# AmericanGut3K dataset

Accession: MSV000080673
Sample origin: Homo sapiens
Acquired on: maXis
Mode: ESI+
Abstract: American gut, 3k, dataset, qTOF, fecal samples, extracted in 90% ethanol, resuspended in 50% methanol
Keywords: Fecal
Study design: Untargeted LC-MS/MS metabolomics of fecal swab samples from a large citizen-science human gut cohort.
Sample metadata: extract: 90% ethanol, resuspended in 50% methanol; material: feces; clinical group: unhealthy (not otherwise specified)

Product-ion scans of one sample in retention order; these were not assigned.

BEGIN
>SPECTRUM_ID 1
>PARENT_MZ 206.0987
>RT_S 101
mass/charge | I(rel)
189.073 | 16
188.071 | 100
170.058 | 9
153.036 | 4
147.066 | 8
146.059 | 39
144.083 | 18
143.074 | 4
118.064 | 13
85.061 | 4
END

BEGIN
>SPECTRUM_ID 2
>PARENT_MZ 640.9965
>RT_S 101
mass/charge | I(rel)
641.000 | 93
638.927 | 21
624.459 | 26
623.255 | 23
602.025 | 100
601.921 | 26
527.411 | 22
518.013 | 40
458.001 | 21
442.931 | 26
END

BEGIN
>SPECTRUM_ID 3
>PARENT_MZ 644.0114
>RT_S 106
mass/charge | I(rel)
644.012 | 100
641.504 | 8
641.000 | 14
602.031 | 13
582.031 | 4
565.068 | 4
540.009 | 3
312.939 | 3
298.997 | 4
285.955 | 3
END

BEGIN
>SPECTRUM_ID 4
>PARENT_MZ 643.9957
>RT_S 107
mass/charge | I(rel)
641.002 | 42
624.054 | 16
603.007 | 18
602.025 | 100
522.001 | 24
508.090 | 25
475.205 | 18
470.900 | 21
456.382 | 21
190.974 | 17
END

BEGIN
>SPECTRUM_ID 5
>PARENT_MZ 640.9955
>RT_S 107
mass/charge | I(rel)
641.005 | 100
617.967 | 30
562.109 | 33
459.456 | 40
443.176 | 29
408.089 | 37
352.036 | 30
324.867 | 30
304.120 | 38
154.054 | 31
END

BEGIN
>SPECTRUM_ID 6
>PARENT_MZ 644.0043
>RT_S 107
mass/charge | I(rel)
644.011 | 100
641.491 | 7
641.006 | 17
640.957 | 4
619.230 | 4
602.021 | 11
582.016 | 5
285.104 | 4
265.944 | 5
143.999 | 4
END

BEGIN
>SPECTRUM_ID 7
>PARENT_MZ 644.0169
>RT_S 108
mass/charge | I(rel)
644.013 | 100
641.500 | 14
641.014 | 7
603.032 | 7
602.021 | 15
569.206 | 7
458.279 | 8
445.464 | 8
427.907 | 9
405.046 | 7
END

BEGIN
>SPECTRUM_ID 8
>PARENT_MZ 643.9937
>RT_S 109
mass/charge | I(rel)
641.005 | 100
602.028 | 98
542.016 | 25
442.012 | 21
393.999 | 36
331.956 | 23
309.005 | 23
229.926 | 22
204.976 | 24
201.011 | 26
END

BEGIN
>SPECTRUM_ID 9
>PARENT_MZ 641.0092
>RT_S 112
mass/charge | I(rel)
641.014 | 68
602.019 | 100
582.056 | 30
518.011 | 40
479.706 | 37
380.031 | 33
290.930 | 30
273.039 | 29
247.910 | 33
246.926 | 34
END

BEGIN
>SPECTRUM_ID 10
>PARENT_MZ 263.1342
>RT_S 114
mass/charge | I(rel)
263.134 | 42
261.131 | 100
259.874 | 6
255.097 | 5
229.052 | 7
228.867 | 7
227.990 | 9
212.047 | 6
179.085 | 5
133.108 | 8
END

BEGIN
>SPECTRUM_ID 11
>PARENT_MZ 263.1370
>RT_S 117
mass/charge | I(rel)
263.134 | 32
261.131 | 100
261.081 | 2
259.020 | 2
213.857 | 2
193.069 | 3
178.055 | 2
175.053 | 3
149.132 | 2
112.992 | 3
END

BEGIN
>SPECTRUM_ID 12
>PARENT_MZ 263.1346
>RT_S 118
mass/charge | I(rel)
263.138 | 16
261.131 | 100
222.059 | 2
191.158 | 3
143.048 | 2
143.015 | 2
96.088 | 2
END

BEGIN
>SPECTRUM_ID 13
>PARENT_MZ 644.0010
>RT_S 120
mass/charge | I(rel)
644.011 | 100
641.004 | 31
603.042 | 9
602.035 | 9
531.079 | 6
518.008 | 10
478.853 | 7
450.021 | 7
376.836 | 6
332.783 | 6
END

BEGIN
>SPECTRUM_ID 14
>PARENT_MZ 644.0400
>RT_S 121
mass/charge | I(rel)
642.286 | 32
641.492 | 25
641.006 | 94
602.017 | 100
599.989 | 28
568.296 | 33
404.493 | 36
374.977 | 31
280.860 | 27
246.917 | 25
END

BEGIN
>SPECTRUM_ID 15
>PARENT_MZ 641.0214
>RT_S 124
mass/charge | I(rel)
622.022 | 70
602.017 | 96
583.047 | 47
526.935 | 100
517.987 | 49
368.874 | 58
266.041 | 53
260.926 | 45
247.029 | 49
201.124 | 55
END

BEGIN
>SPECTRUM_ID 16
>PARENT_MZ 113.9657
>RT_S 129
mass/charge | I(rel)
113.965 | 100
112.028 | 10
100.944 | 8
95.044 | 7
90.946 | 24
END

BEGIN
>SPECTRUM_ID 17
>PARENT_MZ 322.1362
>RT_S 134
mass/charge | I(rel)
322.132 | 44
320.247 | 12
320.138 | 100
303.137 | 10
299.015 | 10
295.121 | 13
257.041 | 10
253.054 | 10
189.105 | 10
145.018 | 12
END

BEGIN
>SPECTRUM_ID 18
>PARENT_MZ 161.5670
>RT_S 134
mass/charge | I(rel)
148.059 | 100
145.011 | 38
143.006 | 51
140.053 | 23
139.051 | 95
126.953 | 25
126.047 | 43
122.038 | 45
119.000 | 69
89.059 | 34
END

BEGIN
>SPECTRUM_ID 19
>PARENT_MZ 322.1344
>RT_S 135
mass/charge | I(rel)
322.138 | 14
320.139 | 100
319.131 | 4
305.087 | 3
277.098 | 3
263.140 | 4
262.134 | 8
261.126 | 4
199.130 | 3
163.029 | 3
END

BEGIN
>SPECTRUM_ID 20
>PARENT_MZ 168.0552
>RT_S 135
mass/charge | I(rel)
168.054 | 100
152.101 | 4
148.053 | 6
146.036 | 4
139.052 | 23
126.044 | 17
125.985 | 7
119.002 | 3
104.030 | 4
83.062 | 5
END

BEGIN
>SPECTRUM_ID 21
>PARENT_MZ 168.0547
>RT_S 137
mass/charge | I(rel)
168.054 | 100
155.047 | 8
148.056 | 23
146.037 | 7
139.092 | 9
139.052 | 14
133.034 | 7
127.052 | 11
125.987 | 29
84.959 | 17
END

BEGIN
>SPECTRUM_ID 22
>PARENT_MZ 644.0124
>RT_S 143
mass/charge | I(rel)
644.010 | 100
641.513 | 19
640.989 | 16
602.020 | 17
562.030 | 9
556.575 | 8
456.104 | 10
435.983 | 9
382.258 | 11
247.936 | 7
END

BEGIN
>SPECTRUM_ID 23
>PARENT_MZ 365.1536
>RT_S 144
mass/charge | I(rel)
365.157 | 100
363.162 | 92
331.032 | 7
321.120 | 6
315.067 | 7
295.125 | 7
282.960 | 8
189.051 | 6
182.082 | 8
167.033 | 7
END

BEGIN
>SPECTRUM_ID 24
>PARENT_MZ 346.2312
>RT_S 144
mass/charge | I(rel)
344.229 | 5
329.209 | 7
328.205 | 32
327.201 | 100
239.150 | 3
221.136 | 6
177.112 | 20
134.091 | 5
133.087 | 44
89.060 | 48
END

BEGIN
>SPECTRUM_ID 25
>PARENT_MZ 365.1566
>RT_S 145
mass/charge | I(rel)
365.159 | 48
363.163 | 100
306.165 | 2
305.161 | 5
182.080 | 2
END

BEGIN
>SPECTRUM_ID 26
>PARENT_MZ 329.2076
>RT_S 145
mass/charge | I(rel)
329.206 | 6
327.202 | 96
283.173 | 9
239.149 | 7
221.140 | 5
178.121 | 6
177.113 | 43
134.090 | 14
133.086 | 93
89.060 | 100
END

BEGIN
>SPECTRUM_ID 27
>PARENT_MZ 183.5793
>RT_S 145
mass/charge | I(rel)
181.035 | 30
180.016 | 24
166.055 | 25
163.028 | 42
161.065 | 100
161.022 | 27
145.021 | 52
141.959 | 79
126.043 | 56
97.968 | 26
END

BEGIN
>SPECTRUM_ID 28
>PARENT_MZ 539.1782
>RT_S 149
mass/charge | I(rel)
539.178 | 100
536.286 | 11
522.142 | 9
483.023 | 9
481.138 | 8
471.224 | 9
456.251 | 11
438.259 | 10
197.994 | 8
89.059 | 15
END

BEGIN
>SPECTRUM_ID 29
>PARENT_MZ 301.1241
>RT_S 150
mass/charge | I(rel)
301.127 | 100
296.945 | 6
279.095 | 7
257.028 | 8
232.162 | 7
222.914 | 8
195.062 | 6
186.101 | 7
185.135 | 6
104.046 | 10
END

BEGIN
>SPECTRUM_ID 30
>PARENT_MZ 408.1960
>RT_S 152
mass/charge | I(rel)
408.196 | 100
406.203 | 41
339.219 | 47
281.906 | 33
251.136 | 41
234.975 | 28
213.024 | 40
207.057 | 36
190.086 | 33
148.055 | 32
END

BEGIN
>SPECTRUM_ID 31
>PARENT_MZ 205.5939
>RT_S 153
mass/charge | I(rel)
196.086 | 28
189.042 | 25
183.078 | 91
183.036 | 21
163.026 | 56
161.064 | 100
160.059 | 23
148.059 | 22
145.021 | 35
139.052 | 54
END

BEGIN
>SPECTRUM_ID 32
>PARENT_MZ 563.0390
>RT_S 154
mass/charge | I(rel)
481.263 | 4
347.006 | 4
326.994 | 4
311.022 | 6
295.006 | 15
294.016 | 20
293.016 | 100
289.188 | 4
279.190 | 4
271.033 | 7
END

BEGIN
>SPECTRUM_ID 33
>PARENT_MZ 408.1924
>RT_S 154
mass/charge | I(rel)
408.192 | 100
350.191 | 8
349.184 | 52
END

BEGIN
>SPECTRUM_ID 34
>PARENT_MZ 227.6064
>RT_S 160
mass/charge | I(rel)
207.055 | 16
205.092 | 100
189.046 | 31
183.077 | 38
181.033 | 19
180.105 | 22
163.026 | 33
161.065 | 85
145.019 | 30
139.049 | 17
END

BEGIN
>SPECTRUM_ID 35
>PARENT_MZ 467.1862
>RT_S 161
mass/charge | I(rel)
467.190 | 48
465.198 | 100
408.192 | 6
407.200 | 13
353.169 | 3
349.182 | 3
323.181 | 4
227.897 | 4
204.071 | 3
182.037 | 3
END

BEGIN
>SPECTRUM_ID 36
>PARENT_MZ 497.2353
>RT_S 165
mass/charge | I(rel)
497.236 | 100
495.242 | 44
481.137 | 2
454.981 | 2
419.223 | 2
268.085 | 2
231.093 | 2
155.087 | 2
142.033 | 2
130.933 | 2
END

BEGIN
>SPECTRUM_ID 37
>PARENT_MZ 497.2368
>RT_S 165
mass/charge | I(rel)
497.237 | 50
495.241 | 100
438.237 | 4
437.236 | 12
END

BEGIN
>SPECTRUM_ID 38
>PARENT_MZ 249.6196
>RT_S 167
mass/charge | I(rel)
233.073 | 34
227.104 | 100
208.056 | 21
207.058 | 28
205.085 | 32
193.009 | 18
183.079 | 78
161.063 | 27
145.020 | 19
81.071 | 20
END

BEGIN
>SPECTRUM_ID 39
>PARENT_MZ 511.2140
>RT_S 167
mass/charge | I(rel)
511.209 | 18
509.222 | 100
452.223 | 4
451.214 | 18
393.216 | 6
287.964 | 2
253.080 | 2
211.136 | 3
120.081 | 2
119.072 | 2
END

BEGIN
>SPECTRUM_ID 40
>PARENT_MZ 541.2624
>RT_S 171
mass/charge | I(rel)
541.262 | 77
539.268 | 100
539.185 | 2
481.258 | 11
257.106 | 3
END

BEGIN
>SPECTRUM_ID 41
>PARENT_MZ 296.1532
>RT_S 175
mass/charge | I(rel)
296.155 | 100
294.147 | 20
278.100 | 6
277.041 | 6
211.048 | 5
173.094 | 6
145.019 | 4
133.054 | 7
130.052 | 8
89.058 | 5
END

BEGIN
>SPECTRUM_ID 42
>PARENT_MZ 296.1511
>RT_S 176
mass/charge | I(rel)
296.152 | 100
294.145 | 17
294.109 | 12
228.116 | 12
219.109 | 16
206.098 | 11
193.039 | 14
177.130 | 12
134.096 | 11
120.045 | 20
END

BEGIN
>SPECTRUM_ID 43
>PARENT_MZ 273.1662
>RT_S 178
mass/charge | I(rel)
273.170 | 100
212.868 | 7
207.026 | 5
199.149 | 6
199.130 | 8
158.120 | 5
124.079 | 8
100.078 | 5
78.871 | 5
END

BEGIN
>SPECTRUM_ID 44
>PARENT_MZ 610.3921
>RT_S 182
mass/charge | I(rel)
610.390 | 9
608.385 | 100
608.288 | 3
593.360 | 4
592.364 | 11
591.358 | 35
221.140 | 4
177.113 | 15
133.087 | 33
89.060 | 31
END

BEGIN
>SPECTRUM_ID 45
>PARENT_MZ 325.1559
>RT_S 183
mass/charge | I(rel)
325.159 | 77
316.200 | 13
281.086 | 11
182.082 | 100
165.073 | 22
164.073 | 98
147.037 | 13
110.001 | 16
103.041 | 13
89.062 | 12
END

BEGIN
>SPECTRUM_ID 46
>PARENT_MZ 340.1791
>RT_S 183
mass/charge | I(rel)
340.179 | 100
338.174 | 3
329.696 | 4
324.759 | 2
221.127 | 1
216.071 | 1
197.033 | 1
166.092 | 2
144.076 | 2
89.064 | 1
END

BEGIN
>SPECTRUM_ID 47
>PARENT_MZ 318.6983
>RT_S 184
mass/charge | I(rel)
221.140 | 11
199.125 | 6
177.113 | 37
155.100 | 27
146.094 | 16
133.087 | 71
124.082 | 14
102.067 | 20
89.060 | 100
80.055 | 18
END

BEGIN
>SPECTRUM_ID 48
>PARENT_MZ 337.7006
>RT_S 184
mass/charge | I(rel)
329.188 | 42
315.155 | 57
251.080 | 29
207.053 | 23
188.104 | 29
177.113 | 22
166.090 | 36
144.079 | 46
133.085 | 38
89.061 | 100
END

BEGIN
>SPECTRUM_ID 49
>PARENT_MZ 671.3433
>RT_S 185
mass/charge | I(rel)
671.346 | 100
668.414 | 2
650.387 | 3
622.032 | 3
614.340 | 3
613.345 | 12
526.213 | 2
477.496 | 3
277.096 | 3
133.087 | 3
END

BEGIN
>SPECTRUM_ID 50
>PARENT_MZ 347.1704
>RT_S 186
mass/charge | I(rel)
345.157 | 83
257.107 | 76
249.039 | 69
239.112 | 76
233.066 | 67
218.100 | 79
197.076 | 74
188.210 | 100
177.111 | 67
156.078 | 74
END

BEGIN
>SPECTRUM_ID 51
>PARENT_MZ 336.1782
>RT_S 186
mass/charge | I(rel)
329.187 | 50
321.117 | 31
318.204 | 63
240.115 | 38
189.041 | 24
188.102 | 71
166.088 | 31
144.076 | 50
133.082 | 67
89.058 | 100
END

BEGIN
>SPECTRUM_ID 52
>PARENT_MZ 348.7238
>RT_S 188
mass/charge | I(rel)
347.167 | 16
188.105 | 13
177.113 | 58
166.091 | 22
155.099 | 18
144.078 | 18
133.086 | 100
102.068 | 19
89.059 | 87
80.056 | 14
END

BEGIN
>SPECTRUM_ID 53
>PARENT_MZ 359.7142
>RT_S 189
mass/charge | I(rel)
351.199 | 62
233.070 | 17
210.118 | 40
188.108 | 31
177.114 | 38
166.092 | 72
144.077 | 36
133.087 | 73
90.064 | 20
89.060 | 100
END

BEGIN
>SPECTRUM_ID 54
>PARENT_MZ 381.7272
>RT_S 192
mass/charge | I(rel)
373.215 | 53
254.143 | 23
232.131 | 24
210.117 | 31
188.104 | 47
177.111 | 29
166.092 | 76
144.078 | 26
133.085 | 75
89.060 | 100
END

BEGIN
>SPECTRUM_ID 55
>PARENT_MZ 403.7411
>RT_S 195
mass/charge | I(rel)
395.231 | 46
232.130 | 34
221.139 | 29
210.115 | 23
188.104 | 32
177.111 | 33
166.090 | 22
144.077 | 29
133.087 | 100
89.059 | 99
END

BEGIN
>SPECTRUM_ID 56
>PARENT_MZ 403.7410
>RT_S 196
mass/charge | I(rel)
395.228 | 61
265.165 | 18
232.130 | 18
210.117 | 45
188.104 | 80
177.114 | 51
166.092 | 71
144.078 | 28
133.088 | 85
89.059 | 100
END

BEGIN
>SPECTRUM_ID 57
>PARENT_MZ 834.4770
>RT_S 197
mass/charge | I(rel)
834.475 | 100
832.110 | 3
831.524 | 6
830.575 | 4
830.528 | 6
777.221 | 3
645.049 | 3
541.189 | 4
264.988 | 3
181.100 | 3
END

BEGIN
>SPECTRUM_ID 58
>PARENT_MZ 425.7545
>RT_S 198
mass/charge | I(rel)
417.241 | 100
254.143 | 34
232.133 | 35
210.116 | 44
188.104 | 78
177.113 | 50
166.091 | 57
144.077 | 56
133.086 | 85
89.060 | 97
END

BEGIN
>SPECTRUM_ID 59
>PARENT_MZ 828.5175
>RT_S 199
mass/charge | I(rel)
828.522 | 100
812.476 | 13
811.479 | 22
600.011 | 9
499.254 | 11
363.837 | 9
177.114 | 25
133.083 | 45
89.061 | 48
87.043 | 23
END

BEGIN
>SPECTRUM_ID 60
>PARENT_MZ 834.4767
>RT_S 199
mass/charge | I(rel)
834.479 | 100
831.265 | 5
814.482 | 4
800.702 | 5
637.297 | 4
559.177 | 4
547.152 | 5
402.347 | 5
351.003 | 4
185.117 | 4
END

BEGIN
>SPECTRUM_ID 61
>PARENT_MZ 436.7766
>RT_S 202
mass/charge | I(rel)
435.220 | 9
428.261 | 16
265.167 | 10
221.137 | 16
199.131 | 15
177.113 | 57
166.089 | 23
133.087 | 87
89.060 | 100
80.055 | 20
END

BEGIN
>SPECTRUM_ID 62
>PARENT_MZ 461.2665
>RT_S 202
mass/charge | I(rel)
221.136 | 19
210.116 | 20
199.126 | 16
177.113 | 43
166.090 | 13
155.102 | 9
144.078 | 10
133.085 | 78
124.082 | 10
89.060 | 100
END

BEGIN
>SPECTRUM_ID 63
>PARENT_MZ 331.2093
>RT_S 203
mass/charge | I(rel)
331.209 | 100
329.320 | 3
329.192 | 20
302.126 | 3
259.171 | 3
249.090 | 3
244.032 | 3
243.117 | 4
164.028 | 4
103.859 | 4
END

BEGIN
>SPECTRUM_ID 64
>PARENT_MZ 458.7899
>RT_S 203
mass/charge | I(rel)
457.238 | 17
450.285 | 16
221.139 | 23
210.118 | 11
199.125 | 16
177.114 | 46
166.091 | 30
155.101 | 21
133.088 | 75
89.060 | 100
END

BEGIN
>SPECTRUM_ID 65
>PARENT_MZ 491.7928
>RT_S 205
mass/charge | I(rel)
483.781 | 35
483.279 | 80
480.802 | 34
232.132 | 39
210.115 | 28
188.104 | 51
177.111 | 40
166.093 | 37
133.087 | 100
89.060 | 92
END

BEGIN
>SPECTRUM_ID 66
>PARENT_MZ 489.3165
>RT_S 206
mass/charge | I(rel)
483.779 | 36
483.278 | 34
472.286 | 23
221.139 | 25
210.116 | 29
188.105 | 58
177.113 | 53
166.092 | 32
133.088 | 100
89.061 | 53
END

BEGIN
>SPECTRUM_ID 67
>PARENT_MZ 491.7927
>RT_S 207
mass/charge | I(rel)
484.295 | 19
483.778 | 23
483.280 | 70
254.145 | 24
221.138 | 29
188.103 | 23
177.112 | 48
144.078 | 40
133.087 | 100
89.060 | 69
END

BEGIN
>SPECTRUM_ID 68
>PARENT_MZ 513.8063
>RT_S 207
mass/charge | I(rel)
513.809 | 59
506.298 | 43
505.293 | 98
254.146 | 43
232.132 | 50
221.137 | 49
188.103 | 44
177.113 | 66
133.087 | 52
89.060 | 100
END

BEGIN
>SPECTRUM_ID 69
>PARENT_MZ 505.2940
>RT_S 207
mass/charge | I(rel)
265.165 | 18
243.156 | 30
221.138 | 16
210.118 | 18
199.127 | 27
188.102 | 23
177.110 | 22
144.078 | 59
133.086 | 96
89.060 | 100
END

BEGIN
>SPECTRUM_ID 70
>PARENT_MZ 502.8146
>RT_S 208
mass/charge | I(rel)
501.262 | 71
221.141 | 50
210.111 | 14
199.125 | 16
188.102 | 27
177.113 | 28
166.092 | 25
144.078 | 24
133.087 | 75
89.061 | 100
END

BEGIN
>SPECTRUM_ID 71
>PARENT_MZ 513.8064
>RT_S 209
mass/charge | I(rel)
505.796 | 61
505.293 | 100
502.816 | 32
276.158 | 36
254.142 | 49
232.129 | 30
210.115 | 31
177.112 | 57
133.087 | 83
89.059 | 62
END

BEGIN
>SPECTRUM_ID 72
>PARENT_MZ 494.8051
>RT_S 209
mass/charge | I(rel)
298.171 | 9
222.145 | 9
221.140 | 27
199.128 | 16
177.111 | 68
155.100 | 9
133.086 | 100
102.068 | 10
89.060 | 70
80.054 | 16
END

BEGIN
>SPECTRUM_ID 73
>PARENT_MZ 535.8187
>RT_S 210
mass/charge | I(rel)
535.820 | 66
527.809 | 33
527.308 | 83
525.330 | 21
276.158 | 33
232.130 | 23
177.114 | 50
166.089 | 36
133.087 | 100
89.059 | 48
END

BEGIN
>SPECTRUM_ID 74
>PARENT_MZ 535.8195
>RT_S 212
mass/charge | I(rel)
535.821 | 18
527.810 | 23
527.307 | 35
199.126 | 25
177.111 | 47
166.092 | 19
155.099 | 18
133.087 | 100
89.059 | 67
80.056 | 21
END

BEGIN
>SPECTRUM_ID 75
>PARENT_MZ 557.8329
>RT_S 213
mass/charge | I(rel)
557.833 | 67
549.821 | 34
549.325 | 100
546.844 | 30
538.338 | 21
221.139 | 22
188.106 | 27
177.115 | 37
133.087 | 99
89.059 | 83
END

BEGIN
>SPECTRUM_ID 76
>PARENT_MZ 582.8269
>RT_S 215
mass/charge | I(rel)
582.825 | 100
580.362 | 9
579.846 | 32
572.326 | 12
571.326 | 17
254.143 | 13
221.139 | 9
166.093 | 11
133.086 | 27
89.061 | 24
END

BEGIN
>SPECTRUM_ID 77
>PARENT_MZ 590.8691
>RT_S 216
mass/charge | I(rel)
590.862 | 26
589.307 | 60
254.144 | 53
243.149 | 24
232.134 | 24
188.107 | 33
177.113 | 62
144.080 | 24
133.085 | 100
89.058 | 87
END

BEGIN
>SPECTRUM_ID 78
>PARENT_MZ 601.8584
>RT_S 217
mass/charge | I(rel)
601.860 | 100
593.852 | 28
593.343 | 39
591.363 | 17
590.871 | 27
177.112 | 37
166.090 | 18
144.077 | 31
133.087 | 51
89.059 | 47
END

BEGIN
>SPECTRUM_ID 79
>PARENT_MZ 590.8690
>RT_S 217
mass/charge | I(rel)
589.316 | 31
232.105 | 16
221.142 | 25
210.117 | 23
199.127 | 15
177.111 | 36
166.089 | 20
144.073 | 15
133.085 | 63
89.059 | 100
END

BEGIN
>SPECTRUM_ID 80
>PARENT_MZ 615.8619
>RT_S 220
mass/charge | I(rel)
613.347 | 21
289.948 | 24
267.940 | 20
254.143 | 34
247.937 | 47
210.116 | 31
188.108 | 21
177.113 | 42
133.086 | 100
89.060 | 40
END

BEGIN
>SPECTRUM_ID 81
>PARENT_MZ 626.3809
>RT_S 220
mass/charge | I(rel)
624.372 | 5
624.033 | 30
623.869 | 9
623.031 | 100
541.013 | 7
243.155 | 6
221.139 | 5
177.114 | 14
133.086 | 20
89.059 | 14
END

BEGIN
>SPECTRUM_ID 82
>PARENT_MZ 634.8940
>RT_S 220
mass/charge | I(rel)
634.896 | 23
633.348 | 59
265.167 | 23
243.154 | 21
221.135 | 30
188.103 | 21
177.113 | 52
155.102 | 22
133.086 | 100
89.060 | 63
END

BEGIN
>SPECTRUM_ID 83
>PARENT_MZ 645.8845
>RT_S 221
mass/charge | I(rel)
645.883 | 100
644.012 | 72
643.410 | 51
637.873 | 39
637.378 | 34
221.140 | 29
177.114 | 89
166.091 | 17
133.086 | 87
89.060 | 98
END

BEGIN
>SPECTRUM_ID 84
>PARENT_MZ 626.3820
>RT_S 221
mass/charge | I(rel)
624.034 | 28
623.032 | 100
622.037 | 6
541.012 | 12
287.950 | 5
247.934 | 6
199.125 | 6
177.114 | 6
133.088 | 13
89.060 | 8
END

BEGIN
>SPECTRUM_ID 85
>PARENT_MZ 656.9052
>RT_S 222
mass/charge | I(rel)
655.354 | 37
488.804 | 14
274.177 | 18
221.143 | 28
210.129 | 17
188.102 | 30
177.114 | 89
175.098 | 15
133.086 | 100
89.059 | 62
END

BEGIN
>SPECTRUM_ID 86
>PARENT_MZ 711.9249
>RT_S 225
mass/charge | I(rel)
711.922 | 100
709.454 | 33
701.433 | 17
435.243 | 18
254.143 | 17
177.113 | 18
155.100 | 17
144.077 | 28
117.085 | 20
89.060 | 97
END

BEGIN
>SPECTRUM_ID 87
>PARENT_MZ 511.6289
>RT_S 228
mass/charge | I(rel)
497.302 | 18
494.426 | 18
232.131 | 33
221.146 | 22
215.129 | 100
177.113 | 42
166.091 | 38
133.089 | 25
124.080 | 18
89.060 | 37
END

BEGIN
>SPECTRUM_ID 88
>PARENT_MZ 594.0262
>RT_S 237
mass/charge | I(rel)
221.142 | 25
210.118 | 15
177.111 | 34
175.097 | 14
146.098 | 18
134.090 | 24
133.086 | 100
124.080 | 16
102.068 | 14
89.058 | 39
END

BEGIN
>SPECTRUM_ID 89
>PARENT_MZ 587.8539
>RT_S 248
mass/charge | I(rel)
586.054 | 32
558.015 | 15
483.260 | 15
265.162 | 23
221.129 | 23
199.132 | 26
177.109 | 27
155.098 | 25
133.086 | 100
89.062 | 35
END

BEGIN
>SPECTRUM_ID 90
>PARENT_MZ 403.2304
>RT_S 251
mass/charge | I(rel)
403.233 | 100
401.281 | 13
369.247 | 10
352.972 | 9
335.192 | 11
249.178 | 11
213.088 | 10
185.131 | 10
155.070 | 9
116.966 | 9
END

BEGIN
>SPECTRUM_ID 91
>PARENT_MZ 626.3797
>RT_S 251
mass/charge | I(rel)
624.036 | 42
623.031 | 100
622.030 | 7
541.011 | 11
393.983 | 6
331.955 | 5
289.944 | 5
247.936 | 4
227.925 | 4
133.086 | 4
END

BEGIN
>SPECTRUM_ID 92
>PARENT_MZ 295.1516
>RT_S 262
mass/charge | I(rel)
295.154 | 100
261.102 | 9
236.148 | 8
226.951 | 6
145.099 | 6
136.086 | 6
111.083 | 10
101.952 | 6
95.082 | 12
81.070 | 6
END

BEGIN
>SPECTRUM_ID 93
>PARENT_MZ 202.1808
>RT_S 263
mass/charge | I(rel)
202.182 | 100
198.999 | 3
187.011 | 5
184.169 | 13
180.978 | 3
174.184 | 24
156.173 | 3
117.072 | 3
87.038 | 4
END

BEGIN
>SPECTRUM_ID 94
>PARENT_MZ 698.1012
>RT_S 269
mass/charge | I(rel)
254.147 | 27
243.150 | 24
221.140 | 48
199.126 | 26
177.112 | 56
146.095 | 26
144.078 | 22
133.087 | 100
89.059 | 71
80.055 | 33
END

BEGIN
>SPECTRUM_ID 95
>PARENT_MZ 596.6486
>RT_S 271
mass/charge | I(rel)
221.138 | 40
177.109 | 51
168.110 | 28
146.092 | 46
133.086 | 100
131.069 | 24
124.080 | 44
102.067 | 64
89.061 | 67
87.045 | 44
END

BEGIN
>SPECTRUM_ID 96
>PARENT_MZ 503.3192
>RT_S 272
mass/charge | I(rel)
503.319 | 100
487.264 | 9
462.755 | 10
319.246 | 13
297.847 | 10
271.153 | 10
265.856 | 11
166.974 | 10
161.098 | 10
146.095 | 9
END

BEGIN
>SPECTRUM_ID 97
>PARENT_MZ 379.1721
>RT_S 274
mass/charge | I(rel)
379.175 | 100
370.736 | 10
364.134 | 10
363.333 | 9
316.986 | 11
297.732 | 12
296.200 | 10
227.198 | 13
136.122 | 10
135.123 | 11
END

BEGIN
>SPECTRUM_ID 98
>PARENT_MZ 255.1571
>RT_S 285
mass/charge | I(rel)
255.156 | 100
251.904 | 5
212.945 | 4
209.085 | 5
202.091 | 6
89.061 | 14
END

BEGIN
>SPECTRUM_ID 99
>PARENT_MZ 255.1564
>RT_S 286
mass/charge | I(rel)
255.158 | 100
251.911 | 7
236.207 | 7
211.068 | 7
200.131 | 9
194.878 | 7
173.986 | 8
123.116 | 6
105.027 | 9
89.061 | 8
END

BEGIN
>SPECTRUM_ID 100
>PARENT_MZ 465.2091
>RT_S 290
mass/charge | I(rel)
465.212 | 100
463.201 | 11
407.203 | 13
347.181 | 18
347.120 | 11
345.177 | 13
219.128 | 11
147.118 | 13
145.022 | 11
133.085 | 11
END

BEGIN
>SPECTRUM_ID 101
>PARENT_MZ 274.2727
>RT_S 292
mass/charge | I(rel)
271.141 | 23
265.186 | 27
237.088 | 30
235.137 | 22
198.932 | 22
182.998 | 24
171.138 | 100
153.129 | 28
102.092 | 60
88.079 | 48
END

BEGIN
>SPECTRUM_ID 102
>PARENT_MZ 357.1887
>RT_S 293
mass/charge | I(rel)
357.188 | 100
355.249 | 13
313.206 | 5
313.177 | 5
211.048 | 3
196.020 | 3
187.055 | 4
171.141 | 4
139.153 | 4
98.981 | 5
END

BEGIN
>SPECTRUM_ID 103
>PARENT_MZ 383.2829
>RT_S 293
mass/charge | I(rel)
381.194 | 4
365.253 | 13
239.149 | 2
172.141 | 9
171.138 | 100
133.084 | 2
END

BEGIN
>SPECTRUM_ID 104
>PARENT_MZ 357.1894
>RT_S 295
mass/charge | I(rel)
357.190 | 100
355.244 | 11
342.141 | 6
269.935 | 6
181.163 | 6
177.167 | 5
167.069 | 6
159.980 | 6
151.113 | 6
100.089 | 6
END

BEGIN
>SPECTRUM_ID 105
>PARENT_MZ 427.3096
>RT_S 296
mass/charge | I(rel)
410.281 | 5
409.279 | 13
172.141 | 9
171.138 | 100
133.087 | 2
END

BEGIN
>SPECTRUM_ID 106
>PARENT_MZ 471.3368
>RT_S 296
mass/charge | I(rel)
471.331 | 2
469.201 | 5
454.313 | 4
453.306 | 21
172.141 | 13
171.138 | 100
133.085 | 2
89.060 | 4
END

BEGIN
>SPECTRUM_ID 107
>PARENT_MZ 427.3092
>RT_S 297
mass/charge | I(rel)
427.308 | 5
410.284 | 5
409.280 | 17
172.143 | 11
171.139 | 100
143.034 | 2
89.059 | 3
END

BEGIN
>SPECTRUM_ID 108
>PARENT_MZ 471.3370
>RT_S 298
mass/charge | I(rel)
471.342 | 3
469.206 | 3
454.308 | 7
453.306 | 17
172.142 | 12
171.139 | 100
133.086 | 3
89.059 | 6
END

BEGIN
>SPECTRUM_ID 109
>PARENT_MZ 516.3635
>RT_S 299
mass/charge | I(rel)
514.359 | 20
498.334 | 4
497.331 | 15
172.142 | 13
171.139 | 100
133.087 | 3
89.059 | 5
END

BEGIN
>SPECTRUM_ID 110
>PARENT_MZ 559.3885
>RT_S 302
mass/charge | I(rel)
559.389 | 11
542.363 | 6
541.361 | 17
177.112 | 3
173.147 | 2
172.142 | 15
171.139 | 100
133.088 | 6
89.059 | 4
END

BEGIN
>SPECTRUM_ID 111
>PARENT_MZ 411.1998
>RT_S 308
mass/charge | I(rel)
411.202 | 100
409.212 | 9
405.160 | 10
352.183 | 15
349.190 | 9
291.160 | 6
209.156 | 9
171.143 | 14
149.134 | 15
107.089 | 9
END

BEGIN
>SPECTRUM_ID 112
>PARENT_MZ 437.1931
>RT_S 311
mass/charge | I(rel)
437.198 | 100
430.129 | 28
412.126 | 10
407.112 | 11
391.154 | 18
389.107 | 17
338.120 | 9
240.954 | 10
204.010 | 11
87.042 | 10
END

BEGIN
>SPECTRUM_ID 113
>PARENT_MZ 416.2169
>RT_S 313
mass/charge | I(rel)
412.209 | 3
391.150 | 6
281.135 | 6
249.029 | 4
139.111 | 4
135.079 | 25
120.091 | 4
119.087 | 100
107.086 | 5
77.039 | 3
END

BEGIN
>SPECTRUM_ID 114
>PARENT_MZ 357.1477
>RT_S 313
mass/charge | I(rel)
357.149 | 100
332.167 | 8
328.104 | 8
314.190 | 8
249.761 | 10
241.036 | 8
200.079 | 10
181.104 | 9
172.014 | 7
159.094 | 10
END

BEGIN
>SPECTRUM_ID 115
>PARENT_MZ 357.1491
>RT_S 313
mass/charge | I(rel)
357.148 | 100
355.233 | 8
263.990 | 9
243.174 | 6
233.154 | 5
223.173 | 6
150.098 | 6
145.098 | 7
133.099 | 7
95.086 | 7
END

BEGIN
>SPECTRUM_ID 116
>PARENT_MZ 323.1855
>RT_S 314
mass/charge | I(rel)
323.181 | 100
277.148 | 7
263.159 | 16
239.158 | 7
181.049 | 8
164.153 | 9
163.154 | 7
83.086 | 9
83.011 | 10
81.072 | 13
END

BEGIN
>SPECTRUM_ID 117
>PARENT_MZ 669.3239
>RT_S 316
mass/charge | I(rel)
633.687 | 8
571.350 | 14
489.348 | 10
358.151 | 33
357.147 | 100
351.174 | 8
343.130 | 13
321.151 | 10
227.053 | 6
102.073 | 9
END

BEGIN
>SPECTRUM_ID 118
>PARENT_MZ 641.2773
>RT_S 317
mass/charge | I(rel)
641.278 | 100
639.300 | 34
581.262 | 30
579.275 | 11
522.245 | 14
521.248 | 19
459.240 | 11
259.169 | 26
199.147 | 25
129.067 | 13
END
